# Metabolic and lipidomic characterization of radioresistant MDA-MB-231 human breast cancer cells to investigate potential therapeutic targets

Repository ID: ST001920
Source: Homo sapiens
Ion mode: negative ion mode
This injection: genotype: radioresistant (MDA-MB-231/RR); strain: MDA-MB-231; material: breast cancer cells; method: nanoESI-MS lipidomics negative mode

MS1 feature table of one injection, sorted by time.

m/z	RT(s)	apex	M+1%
611.4	46	5.3e3	-
762.4	46	4.0e3	-
533.0	46	3.9e3	-
792.4	46	3.4e3	-
553.3	46	2.8e3	57
605.0	46	2.7e3	-
608.2	46	7.1e3	-
806.2	46	4.9e3	-
758.7	46	3.7e3	-
575.7	46	3.3e3	-
883.5	46	3.2e3	-
633.8	46	2.8e3	-
887.7	46	6.7e3	-
759.6	46	6.2e3	-
595.1	46	5.1e3	-
634.3	46	3.1e3	-
749.5	46	3.0e3	-
832.1	46	2.9e3	-
624.1	46	2.7e3	-
561.6	46	7.2e3	-
783.5	46	3.5e3	-
508.7	46	4.1e3	-
630.5	46	3.6e3	-
606.8	46	7.1e3	-
1066.8	46	4.3e3	-
810.6	47	3.5e3	-
776.7	47	3.4e3	-
667.3	47	2.8e3	-
617.2	47	2.7e3	-
718.6	47	6.3e3	-
549.9	47	5.3e3	-
632.0	47	3.9e3	-
539.8	47	3.6e3	-
1040.5	47	3.4e3	-
816.4	47	2.8e3	-
592.4	47	4.2e3	-
831.4	47	4.2e3	-
632.6	47	4.1e3	62
721.5	47	3.1e3	-
512.0	47	2.8e3	-
539.2	47	5.7e3	-
807.4	47	5.4e3	-
607.5	47	5.1e3	-
552.2	47	4.5e3	-
722.6	47	3.6e3	-
774.2	47	3.6e3	-
838.4	47	2.7e3	-
596.2	47	6.3e3	-
887.8	47	5.8e3	-
834.5	47	4.4e3	-
616.4	47	4.3e3	-
819.6	47	4.2e3	-
861.6	47	3.6e3	-
577.5	47	3.5e3	-
1038.7	47	3.4e3	-
616.1	47	6.4e3	-
718.5	47	6.1e3	-
611.9	47	5.9e3	-
534.1	47	4.2e3	-
599.7	47	3.8e3	-
606.2	47	3.8e3	-
594.7	47	3.5e3	-
597.6	47	3.4e3	-
637.0	47	3.2e3	-
716.4	47	3.0e3	-
835.6	47	5.2e3	-
588.8	47	4.4e3	-
1068.3	47	3.7e3	-
666.2	47	3.3e3	-
792.5	47	3.2e3	-
1041.0	47	3.1e3	92
510.6	47	2.8e3	-
559.4	47	5.3e3	-
578.3	47	5.0e3	-
589.7	47	3.1e3	-
747.1	47	2.8e3	-
538.9	48	6.4e3	57
560.7	48	6.4e3	-
790.4	48	5.7e3	-
760.8	48	5.5e3	-
808.4	48	5.2e3	-
766.5	48	4.8e3	-
511.0	48	4.6e3	-
722.5	48	4.4e3	-
548.9	48	4.1e3	-
819.7	48	3.3e3	-
804.6	48	3.1e3	-
817.4	48	3.1e3	-
834.8	48	3.0e3	-
1014.5	48	2.9e3	-
596.0	48	5.2e3	-
613.9	48	5.1e3	-
833.2	48	3.2e3	-
742.5	48	2.9e3	-
638.4	48	2.7e3	-
612.1	48	6.6e3	-
863.8	48	5.1e3	-
617.1	48	4.1e3	-
1040.4	48	3.8e3	-
746.5	48	3.3e3	-
1084.7	48	3.1e3	-
818.4	48	5.7e3	-
595.1	48	5.5e3	-
810.2	48	4.4e3	-
576.3	48	4.3e3	-
836.3	48	3.2e3	-
667.2	48	2.8e3	-
748.5	48	6.2e3	-
538.1	48	5.6e3	-
791.3	48	3.6e3	-
757.4	48	3.3e3	-
550.8	48	3.3e3	-
1038.2	48	3.0e3	-
819.4	48	4.9e3	61
580.1	48	4.3e3	-
615.2	48	3.7e3	-
744.6	48	3.3e3	-
623.8	48	3.3e3	-
1089.2	48	2.9e3	-
591.4	48	2.8e3	-
864.5	48	2.7e3	-
609.4	48	6.8e3	-
606.4	48	5.0e3	-
591.1	48	3.8e3	-
579.3	48	3.7e3	-
566.4	49	6.8e3	-
809.9	49	3.9e3	-
722.6	49	3.6e3	-
1087.4	49	2.8e3	-
550.2	49	4.4e3	-
607.1	49	7.2e3	-
758.0	49	5.3e3	-
591.8	49	4.1e3	-
804.4	49	3.1e3	-
888.6	49	3.1e3	-
578.0	49	6.1e3	-
568.1	49	5.1e3	-
886.8	49	4.4e3	-
597.2	49	3.9e3	-
831.5	49	3.7e3	-
749.6	49	3.6e3	-
639.8	49	3.4e3	-
608.5	49	7.2e3	-
592.1	49	5.4e3	-
836.4	49	4.4e3	-
550.5	49	4.1e3	-
598.2	49	4.0e3	-
761.8	49	3.3e3	-
575.7	49	3.1e3	-
1039.3	49	2.9e3	-
639.4	49	2.9e3	-
1065.2	49	2.8e3	-
871.6	49	2.7e3	-
784.0	49	4.2e3	-
809.3	49	4.1e3	-
578.6	49	3.7e3	-
579.8	49	3.5e3	-
745.5	49	3.1e3	-
534.7	49	7.0e3	-
511.1	49	4.2e3	-
1058.4	49	3.1e3	-
565.7	49	7.0e3	-
556.9	49	5.5e3	-
510.2	49	3.5e3	-
626.1	49	2.9e3	-
618.0	49	2.8e3	-
512.1	49	2.7e3	-
551.1	50	4.5e3	-
556.4	50	3.0e3	-
539.3	50	4.5e3	-
631.1	50	4.2e3	-
1062.4	50	3.1e3	-
636.2	50	2.7e3	-
587.7	50	6.1e3	-
607.6	50	4.6e3	-
590.4	50	4.4e3	-
595.6	50	3.6e3	-
1087.8	50	3.4e3	-
612.1	50	6.5e3	-
718.5	50	6.1e3	51
630.8	50	4.2e3	-
549.1	50	3.4e3	-
761.3	50	6.5e3	-
863.5	50	4.6e3	-
1086.1	50	3.7e3	-
764.5	50	3.6e3	-
605.9	50	3.6e3	-
591.4	50	3.0e3	-
1064.4	50	2.9e3	-
636.0	50	2.7e3	-
627.3	50	2.7e3	-
719.6	50	5.0e3	-
759.3	50	4.9e3	-
887.8	50	4.4e3	-
750.6	50	4.2e3	-
632.5	50	4.2e3	-
721.6	50	3.7e3	-
883.7	50	3.5e3	-
1012.4	50	3.4e3	-
618.0	50	3.3e3	-
